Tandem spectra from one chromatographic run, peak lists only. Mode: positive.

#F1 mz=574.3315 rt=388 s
70.067 100
72.083 8
84.083 16
86.099 14
110.074 16
129.105 15
136.079 6
147.080 14
217.123 7
226.124 11
229.160 17
233.134 7
244.135 58
314.178 6

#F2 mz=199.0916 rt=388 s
70.067 28
72.083 9
84.083 6
86.099 15
98.978 19
116.073 6
116.989 5
129.105 8
132.961 5
143.121 6
169.079 22
181.101 100
182.104 10
197.132 9

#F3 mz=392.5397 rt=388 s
56.052 6
70.067 100
72.083 12
84.047 11
84.083 36
86.099 24
110.074 24
115.089 6
116.073 6
120.084 8
129.105 25
229.160 12
244.134 16
244.171 7

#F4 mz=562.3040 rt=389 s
70.067 100
72.083 8
84.083 15
86.099 12
110.074 11
129.105 14
136.079 7
147.080 13
217.123 6
226.124 12
229.160 23
233.134 6
244.135 55
244.171 10

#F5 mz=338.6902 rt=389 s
70.068 100
72.083 18
84.047 11
84.083 30
86.099 32
104.056 10
110.074 19
116.074 10
120.084 10
129.106 31
226.124 10
229.160 33
244.135 33
244.171 19

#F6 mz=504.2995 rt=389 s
70.067 100
72.083 10
84.083 38
86.099 15
110.074 13
115.090 6
120.084 7
129.105 22
136.079 7
147.080 9
226.124 12
229.160 20
244.135 42
244.171 9

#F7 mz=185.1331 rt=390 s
70.067 24
72.083 9
84.083 5
86.099 15
98.978 36
116.073 6
116.989 7
129.105 7
132.961 6
143.121 6
148.063 4
169.079 33
181.101 100
182.104 9

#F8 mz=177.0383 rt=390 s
70.067 56
72.083 21
84.083 10
86.099 33
98.978 100
116.073 13
116.989 17
129.105 15
132.961 14
143.121 16
148.063 11
149.026 12
169.079 74
170.083 9

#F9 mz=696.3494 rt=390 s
70.068 100
72.083 6
84.083 10
86.099 11
110.074 7
129.105 11
136.079 6
147.080 21
203.108 7
226.124 13
233.134 9
244.135 75
245.138 8
504.257 6

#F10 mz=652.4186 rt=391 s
70.067 100
72.083 7
84.083 12
86.099 12
110.074 9
129.105 13
136.079 7
147.080 20
226.124 15
227.108 7
233.134 10
244.135 81
245.138 9
504.257 10

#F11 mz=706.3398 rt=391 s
70.067 100
84.083 10
86.099 11
110.074 7
129.105 11
136.079 6
147.080 21
203.107 6
226.124 11
233.134 11
244.135 83
244.171 6
245.138 9
504.257 8

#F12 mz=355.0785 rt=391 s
56.051 6
70.067 100
72.083 19
84.047 11
84.083 29
86.099 26
104.055 6
110.074 18
116.073 8
120.084 8
129.105 24
229.160 17
244.134 28
244.170 10

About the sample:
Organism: Buttiauxella noackiae
Mass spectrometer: Q Exactive
Preparation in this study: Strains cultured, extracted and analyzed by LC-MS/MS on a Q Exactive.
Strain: NSW 11
Title: Tiny Earth JGI strains Batch 1
Repository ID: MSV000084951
